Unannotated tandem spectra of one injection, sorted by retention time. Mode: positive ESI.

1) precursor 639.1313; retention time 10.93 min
117.091; 350 / 157.106; 215
175.135; 304 / 186.126; 350
233.177; 160 / 313.200; 203
342.223; 209 / 351.228; 377
371.245; 269 / 380.248; 816
380.750; 247 / 389.254; 805
408.261; 170 / 409.271; 728
409.774; 297 / 429.287; 190
437.286; 144 / 438.290; 970
438.794; 318 / 439.295; 164
447.297; 999 / 448.300; 246
467.311; 809 / 467.818; 477
468.310; 137 / 487.325; 143
496.334; 574 / 496.835; 292
505.337; 572 / 525.352; 417
525.856; 213 / 554.377; 174
554.878; 140 / 563.379; 310
603.414; 173 / 621.423; 309

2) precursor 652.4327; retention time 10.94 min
117.091; 24 / 249.059; 20
261.137; 22 / 337.107; 375
338.113; 78 / 423.188; 21
505.339; 28 / 563.381; 21
621.423; 56 / 648.447; 128
648.779; 896 / 649.115; 999
649.448; 489 / 649.781; 136
650.113; 46

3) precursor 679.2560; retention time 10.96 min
233.174; 51 / 270.869; 35
288.883; 98 / 290.878; 44
337.107; 410 / 338.113; 83
339.119; 36 / 365.140; 999
366.140; 252 / 367.147; 37
677.412; 101

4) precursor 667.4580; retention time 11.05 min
117.091; 17 / 155.082; 19
203.096; 19 / 232.114; 12
233.116; 17 / 233.176; 12
313.193; 11 / 331.208; 12
351.731; 13 / 380.249; 38
380.750; 13 / 389.260; 23
408.261; 13 / 409.271; 18
437.281; 14 / 438.293; 33
438.789; 16 / 445.282; 20
447.294; 49 / 448.293; 12
467.310; 23 / 467.809; 18
496.329; 18 / 503.322; 38
505.340; 14 / 525.855; 22
563.382; 26 / 564.402; 12
583.388; 19 / 612.419; 11
621.423; 33 / 667.459; 999

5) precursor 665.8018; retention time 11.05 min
99.080; 334 / 117.090; 495
155.079; 355 / 174.075; 322
186.126; 492 / 203.094; 298
232.111; 411 / 313.200; 304
322.204; 301 / 351.228; 623
371.244; 400 / 380.252; 602
380.758; 477 / 389.258; 620
409.272; 611 / 437.780; 319
438.290; 611 / 438.790; 441
447.296; 999 / 448.286; 313
466.309; 331 / 496.336; 349
496.839; 355 / 503.324; 364
505.335; 555 / 516.351; 355
525.353; 671 / 525.854; 313
563.375; 632 / 564.388; 459
621.421; 877 / 622.426; 325
663.482; 426

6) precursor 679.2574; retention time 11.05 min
190.903; 36 / 288.883; 90
337.108; 484 / 338.114; 112
365.140; 999 / 366.144; 250
367.153; 85 / 677.413; 139

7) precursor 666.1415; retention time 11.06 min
99.080; 508 / 115.076; 369
117.091; 684 / 155.079; 431
157.115; 360 / 174.071; 375
175.068; 394 / 175.134; 434
186.124; 604 / 203.096; 633
232.119; 369 / 371.238; 471
380.248; 369 / 380.753; 369
381.254; 378 / 389.257; 823
409.267; 962 / 429.288; 508
438.289; 690 / 438.797; 403
445.280; 485 / 447.293; 999
448.299; 437 / 467.313; 613
496.326; 460 / 496.844; 460
505.337; 650 / 525.353; 528
525.851; 372 / 554.369; 372
563.386; 863 / 564.376; 460
621.416; 783 / 622.420; 369

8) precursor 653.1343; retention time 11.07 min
59.051; 34 / 87.044; 44
99.077; 49 / 108.087; 102
115.074; 71 / 117.093; 133
137.108; 154 / 157.103; 55
157.121; 77 / 166.130; 73
175.135; 169 / 186.126; 78
233.177; 140 / 249.065; 36
313.200; 48 / 337.107; 999
338.109; 159 / 339.121; 40
371.244; 36 / 389.250; 56
445.272; 50 / 447.294; 118
505.341; 108 / 506.348; 39
545.374; 34 / 563.383; 88
564.391; 41 / 621.416; 100
649.445; 53 / 649.774; 59
650.109; 42

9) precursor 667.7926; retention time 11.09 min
99.080; 14 / 115.076; 9
117.092; 22 / 157.103; 11
174.072; 10 / 175.133; 10
204.095; 8 / 351.225; 12
351.731; 9 / 371.243; 10
380.251; 24 / 389.252; 37
409.269; 27 / 409.775; 11
429.287; 9 / 438.289; 37
438.793; 16 / 447.297; 32
466.805; 9 / 467.309; 36
467.811; 14 / 496.330; 33
503.319; 10 / 505.335; 27
506.341; 9 / 525.357; 24
525.859; 11 / 554.374; 12
554.881; 8 / 563.380; 25
564.386; 17 / 603.419; 9
621.420; 26 / 622.428; 13
667.792; 999

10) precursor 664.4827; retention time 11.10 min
117.090; 603 / 175.133; 333
186.126; 309 / 203.097; 221
233.175; 339 / 313.201; 360
331.212; 341 / 342.225; 260
351.230; 282 / 371.247; 339
380.246; 522 / 380.751; 352
389.253; 637 / 409.269; 999
409.771; 437 / 438.292; 758
438.792; 347 / 447.297; 797
448.300; 220 / 467.310; 737
467.812; 514 / 496.333; 448
503.324; 245 / 505.337; 767
506.346; 299 / 525.358; 438
525.853; 375 / 526.356; 268
554.372; 262 / 563.380; 486
564.380; 267 / 583.395; 329
621.422; 712

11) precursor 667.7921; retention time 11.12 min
99.081; 11 / 117.092; 17
174.075; 11 / 175.134; 15
186.125; 13 / 313.204; 12
351.229; 18 / 371.242; 10
380.248; 20 / 380.750; 14
389.253; 38 / 390.257; 10
409.271; 28 / 409.771; 20
438.289; 31 / 438.793; 13
439.285; 9 / 447.297; 43
467.311; 19 / 467.818; 10
487.327; 9 / 496.331; 24
496.839; 12 / 505.337; 28
525.358; 18 / 525.857; 13
554.372; 15 / 554.878; 8
563.380; 21 / 564.381; 8
621.423; 30 / 622.428; 13
667.792; 999

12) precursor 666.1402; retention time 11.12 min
117.091; 503 / 157.106; 282
157.123; 260 / 174.072; 379
186.126; 246 / 203.097; 392
232.115; 236 / 233.172; 262
262.132; 261 / 313.201; 270
342.222; 339 / 351.227; 287
371.248; 285 / 380.245; 643
380.752; 387 / 389.254; 808
390.259; 275 / 409.270; 846
409.768; 356 / 438.290; 767
438.789; 682 / 447.295; 782
467.312; 811 / 467.811; 409
496.333; 670 / 505.337; 716
525.354; 347 / 525.854; 379
545.376; 272 / 554.375; 339
563.382; 635 / 621.425; 999
622.426; 417

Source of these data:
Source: Homo sapiens
Acquired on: maXis
Study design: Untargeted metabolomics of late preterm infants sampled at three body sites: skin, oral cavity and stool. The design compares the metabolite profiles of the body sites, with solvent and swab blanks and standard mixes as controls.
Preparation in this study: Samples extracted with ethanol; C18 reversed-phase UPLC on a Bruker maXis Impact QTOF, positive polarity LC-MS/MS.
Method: C18 RP-UPLC maXis Impact positive mode
Material: skin swab
Clinical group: healthy late preterm infant
Keywords: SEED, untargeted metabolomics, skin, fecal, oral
